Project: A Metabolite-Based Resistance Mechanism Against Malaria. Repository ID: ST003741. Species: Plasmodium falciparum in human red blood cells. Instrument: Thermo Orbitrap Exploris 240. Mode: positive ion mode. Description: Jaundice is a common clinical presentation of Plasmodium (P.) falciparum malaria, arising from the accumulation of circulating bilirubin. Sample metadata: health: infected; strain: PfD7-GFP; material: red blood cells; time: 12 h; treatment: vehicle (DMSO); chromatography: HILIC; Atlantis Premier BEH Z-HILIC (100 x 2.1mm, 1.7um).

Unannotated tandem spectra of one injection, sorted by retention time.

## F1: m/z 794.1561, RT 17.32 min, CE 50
+++ (over 30%): 228.425, 114.461, 111.074

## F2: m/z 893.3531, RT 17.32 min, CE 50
+++ (over 30%): 767.448, 654.362, 842.824, 497.214, 553.417, 553.303

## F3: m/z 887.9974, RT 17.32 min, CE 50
+++ (over 30%): 110.072, 120.081, 129.103 | ++ (10 to 30%): 168.927, 250.908, 94.945, 93.067

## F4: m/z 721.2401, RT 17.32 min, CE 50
+++ (over 30%): 721.269, 2167.510, 772.902, 730.666

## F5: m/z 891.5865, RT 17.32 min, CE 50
+++ (over 30%): 767.447, 654.359, 768.447, 820.483, 655.362, 750.427, 538.236, 749.441, 467.186, 553.304, 536.311, 594.310, 693.376, 477.267, 400.161, 601.302, 498.672, 524.247 | ++ (10 to 30%): 489.272, 445.209

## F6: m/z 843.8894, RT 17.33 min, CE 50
+++ (over 30%): 767.451, 654.357, 445.214

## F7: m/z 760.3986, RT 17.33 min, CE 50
+++ (over 30%): 757.353

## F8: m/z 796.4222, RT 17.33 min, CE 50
+++ (over 30%): 767.448, 654.362, 415.582

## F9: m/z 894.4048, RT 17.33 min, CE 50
+++ (over 30%): 654.361, 646.309, 843.500, 767.441

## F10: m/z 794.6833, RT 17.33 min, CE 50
+++ (over 30%): 415.504

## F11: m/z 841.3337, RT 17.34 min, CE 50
+++ (over 30%): 767.442, 654.356, 467.186, 553.306, 768.440, 813.425 | ++ (10 to 30%): 749.447, 655.363, 637.327, 554.295, 820.480, 656.368, 466.279, 750.431, 524.249, 772.427, 538.226, 546.259, 621.346, 656.873, 795.423, 476.263, 607.350, 751.426, 772.923, 671.361, 693.381, 577.324

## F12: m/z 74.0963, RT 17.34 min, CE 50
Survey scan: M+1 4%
+++ (over 30%): 74.096 | ++ (10 to 30%): 46.065

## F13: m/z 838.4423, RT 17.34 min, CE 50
+++ (over 30%): 110.071, 120.081, 172.459

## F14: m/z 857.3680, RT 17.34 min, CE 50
+++ (over 30%): 601.361

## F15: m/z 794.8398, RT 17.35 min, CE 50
+++ (over 30%): 110.071, 198.231, 568.115, 290.819, 748.805, 140.121, 316.313

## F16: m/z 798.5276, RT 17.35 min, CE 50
+++ (over 30%): 629.822, 420.520, 500.128

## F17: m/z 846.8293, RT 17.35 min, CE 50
+++ (over 30%): 767.440, 654.349

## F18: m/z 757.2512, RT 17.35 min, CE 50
+++ (over 30%): 654.355, 553.310, 749.447, 655.357, 637.338, 467.189, 713.432

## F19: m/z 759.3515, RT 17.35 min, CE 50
+++ (over 30%): 654.359

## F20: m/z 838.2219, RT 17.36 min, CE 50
+++ (over 30%): 110.071, 120.080, 443.719, 129.102, 94.118, 556.479, 646.419

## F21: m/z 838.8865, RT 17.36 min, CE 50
+++ (over 30%): 110.071, 120.081, 129.102 | ++ (10 to 30%): 136.923

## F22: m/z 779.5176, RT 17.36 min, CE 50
+++ (over 30%): 723.164

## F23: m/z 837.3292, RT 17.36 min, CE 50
+++ (over 30%): 110.072, 129.103 | ++ (10 to 30%): 558.756, 144.843

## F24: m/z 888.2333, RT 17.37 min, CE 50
+++ (over 30%): 110.071, 120.081, 129.102, 616.194, 344.220

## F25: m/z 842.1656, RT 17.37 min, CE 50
+++ (over 30%): 767.453, 654.359, 553.309, 538.218, 768.449, 467.196, 445.200, 530.286, 715.357, 739.059, 716.400

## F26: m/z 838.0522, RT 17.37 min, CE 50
+++ (over 30%): 642.462, 500.317, 654.150, 642.587, 458.355, 569.221, 608.630, 815.434, 819.090, 758.888, 571.459, 417.246, 452.776, 489.481

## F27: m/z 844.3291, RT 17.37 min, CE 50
+++ (over 30%): 654.361, 842.123, 767.441, 497.216, 470.708

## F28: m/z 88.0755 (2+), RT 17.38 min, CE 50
+++ (over 30%): 88.076, 70.065 | ++ (10 to 30%): 43.018, 117.351 | + (up to 10%): 93.001, 59.247, 100.778, 92.724

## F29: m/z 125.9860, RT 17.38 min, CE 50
+++ (over 30%): 84.959, 108.044, 45.952, 43.771, 77.638

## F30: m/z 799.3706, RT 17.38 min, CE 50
+++ (over 30%): 767.443

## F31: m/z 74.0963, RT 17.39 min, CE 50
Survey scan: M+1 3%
+++ (over 30%): 47.069

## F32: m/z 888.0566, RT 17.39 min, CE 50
+++ (over 30%): 488.655, 715.996, 489.787, 650.935, 758.386, 490.070, 693.154, 418.146, 593.374, 534.625, 683.190, 710.433, 761.157, 633.155

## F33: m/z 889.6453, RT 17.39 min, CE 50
+++ (over 30%): 872.221, 654.366

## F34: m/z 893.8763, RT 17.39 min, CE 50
+++ (over 30%): 654.350, 767.452, 866.503

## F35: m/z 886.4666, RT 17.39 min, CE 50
+++ (over 30%): 110.071, 120.081, 129.102 | ++ (10 to 30%): 440.742

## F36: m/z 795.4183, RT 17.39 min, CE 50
+++ (over 30%): 110.072, 668.883, 761.153, 533.499, 533.617, 193.974

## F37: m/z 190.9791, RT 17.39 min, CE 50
+++ (over 30%): 105.963, 103.851, 56.032, 179.224

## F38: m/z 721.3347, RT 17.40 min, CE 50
+++ (over 30%): 478.717

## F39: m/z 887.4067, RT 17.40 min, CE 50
+++ (over 30%): 110.071, 129.102, 425.031, 169.830 | ++ (10 to 30%): 522.878, 97.082, 187.051

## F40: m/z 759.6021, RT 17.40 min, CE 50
+++ (over 30%): 444.166, 710.667, 441.095, 497.497, 427.070, 451.517, 606.653, 654.360, 527.534, 578.458, 613.099, 468.452, 646.404, 421.710, 416.296, 709.952, 495.529, 663.311, 603.829
